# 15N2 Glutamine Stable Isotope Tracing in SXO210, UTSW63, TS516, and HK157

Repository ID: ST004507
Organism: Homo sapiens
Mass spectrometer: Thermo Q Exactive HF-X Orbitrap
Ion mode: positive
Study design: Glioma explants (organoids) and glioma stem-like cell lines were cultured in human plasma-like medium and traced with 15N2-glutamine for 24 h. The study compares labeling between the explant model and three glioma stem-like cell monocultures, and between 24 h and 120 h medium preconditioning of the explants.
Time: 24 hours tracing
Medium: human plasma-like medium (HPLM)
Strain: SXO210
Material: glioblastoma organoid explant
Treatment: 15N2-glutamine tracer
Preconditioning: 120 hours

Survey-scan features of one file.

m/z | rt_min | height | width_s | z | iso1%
332.319 | 2.78 | 9.3e5 | 19 | - | -
376.356 | 2.78 | 5.2e5 | 10 | - | -
655.564 | 2.78 | 3.9e5 | 18 | - | -
724.525 | 2.78 | 3.7e5 | 20 | - | -
227.186 | 2.78 | 3.6e5 | 8 | - | -
347.313 | 2.78 | 3.5e5 | 14 | - | -
83.061 | 2.78 | 3.0e5 | 26 | - | -
747.606 | 2.78 | 2.8e5 | 7 | - | -
300.325 | 2.80 | 1.3e6 | 34 | - | -
123.081 | 2.80 | 4.6e5 | 18 | - | -
151.096 | 2.80 | 4.1e5 | 11 | - | -
774.540 | 2.80 | 4.0e5 | 25 | - | -
453.375 | 2.80 | 3.9e5 | 6 | - | -
132.101 | 2.82 | 3.3e5 | 9 | - | -
718.536 | 2.82 | 2.5e5 | 28 | - | -
304.265 | 2.84 | 5.9e5 | 18 | - | -
149.023 | 2.84 | 3.5e5 | 17 | - | -
357.087 | 2.84 | 2.6e5 | 8 | - | -
305.313 | 2.86 | 9.8e5 | 17 | - | -
304.259 | 2.86 | 5.3e5 | 9 | - | -
304.020 | 2.86 | 3.8e5 | 25 | - | -
372.346 | 2.86 | 2.9e5 | 6 | - | -
160.042 | 2.88 | 1.4e6 | 14 | - | -
335.104 | 2.88 | 1.1e6 | 19 | - | -
167.092 | 2.90 | 1.1e6 | 31 | - | -
792.586 | 2.90 | 3.1e5 | 13 | - | -
176.070 | 2.91 | 8.1e5 | 17 | - | -
430.387 | 2.91 | 5.4e5 | 26 | - | -
603.532 | 2.91 | 3.8e5 | 13 | - | -
101.071 | 2.91 | 1.8e5 | 26 | - | -
834.599 | 2.93 | 4.8e5 | 18 | - | -
464.312 | 2.93 | 4.5e5 | 10 | - | -
340.393 | 2.93 | 3.0e5 | 26 | - | -
811.666 | 2.93 | 3.0e5 | 33 | - | -
394.294 | 2.93 | 3.0e5 | 16 | - | -
755.575 | 2.93 | 2.7e5 | 33 | - | -
464.335 | 2.93 | 2.2e5 | 19 | - | -
388.226 | 2.93 | 1.9e5 | 22 | - | -
136.021 | 2.93 | 1.7e5 | 7 | - | -
256.299 | 2.95 | 7.4e5 | 24 | - | -
415.210 | 2.95 | 3.9e5 | 30 | - | -
775.601 | 2.95 | 3.4e5 | 31 | - | -
116.107 | 2.95 | 2.5e5 | 13 | - | -
249.144 | 2.95 | 2.3e5 | 16 | - | -
166.097 | 2.97 | 1.0e6 | 81 | - | -
123.052 | 2.97 | 3.7e5 | 15 | - | -
484.382 | 2.97 | 3.3e5 | 43 | - | -
458.346 | 2.97 | 3.0e5 | 24 | - | -
76.039 | 2.97 | 2.3e5 | 9 | - | -
111.055 | 2.97 | 2.2e5 | 32 | - | -
689.556 | 2.97 | 2.0e5 | 8 | - | -
125.090 | 2.97 | 1.6e5 | 7 | - | -
122.081 | 2.99 | 1.6e6 | 31 | - | -
227.116 | 2.99 | 6.5e5 | 7 | - | -
188.091 | 2.99 | 3.6e5 | 23 | - | -
305.317 | 2.99 | 3.0e5 | 13 | - | -
440.356 | 2.99 | 3.0e5 | 38 | - | -
74.060 | 2.99 | 2.7e5 | 41 | - | -
858.524 | 2.99 | 2.1e5 | 8 | - | -
304.280 | 3.01 | 5.0e5 | 17 | - | -
122.096 | 3.01 | 4.4e5 | 13 | - | -
445.184 | 3.01 | 3.7e5 | 11 | - | -
332.443 | 3.01 | 3.7e5 | 19 | - | -
807.570 | 3.01 | 3.1e5 | 9 | - | -
74.097 | 3.01 | 3.0e5 | 10 | - | -
97.076 | 3.01 | 2.2e5 | 11 | - | -
616.461 | 3.01 | 2.1e5 | 11 | - | -
193.001 | 3.01 | 1.9e5 | 9 | - | -
770.602 | 3.01 | 1.9e5 | 10 | - | -
77.800 | 3.01 | 1.7e5 | 35 | - | -
213.098 | 3.03 | 1.5e6 | 68 | - | -
482.358 | 3.03 | 2.8e5 | 9 | - | -
756.551 | 3.03 | 2.4e5 | 41 | - | -
438.296 | 3.05 | 2.6e5 | 20 | - | -
468.307 | 3.05 | 2.4e5 | 27 | - | -
546.353 | 3.05 | 2.1e5 | 9 | - | -
332.319 | 3.07 | 7.2e5 | 25 | - | -
207.123 | 3.07 | 5.7e5 | 52 | - | -
396.309 | 3.07 | 3.8e5 | 25 | - | -
285.333 | 3.07 | 3.2e5 | 14 | - | -
744.552 | 3.07 | 3.2e5 | 20 | - | -
747.607 | 3.07 | 3.1e5 | 8 | - | -
528.409 | 3.07 | 3.1e5 | 41 | - | -
798.537 | 3.07 | 2.5e5 | 18 | - | -
467.354 | 3.07 | 2.0e5 | 14 | - | -
166.097 | 3.08 | 1.1e6 | 14 | - | -
304.326 | 3.08 | 3.5e5 | 23 | - | -
158.154 | 3.08 | 2.9e5 | 9 | - | -
502.372 | 3.08 | 2.3e5 | 11 | - | -
96.922 | 3.08 | 1.5e5 | 13 | - | -
304.399 | 3.10 | 1.2e6 | 6 | - | -
106.086 | 3.10 | 8.1e5 | 15 | - | -
318.278 | 3.10 | 5.6e5 | 20 | - | -
116.070 | 3.10 | 5.4e5 | 22 | - | -
836.613 | 3.10 | 2.4e5 | 11 | - | -
707.539 | 3.10 | 2.3e5 | 18 | - | -
272.294 | 3.12 | 5.5e5 | 31 | - | -
195.122 | 3.12 | 2.6e5 | 23 | - | -
386.325 | 3.12 | 2.2e5 | 15 | - | -
279.092 | 3.12 | 2.1e5 | 20 | - | -
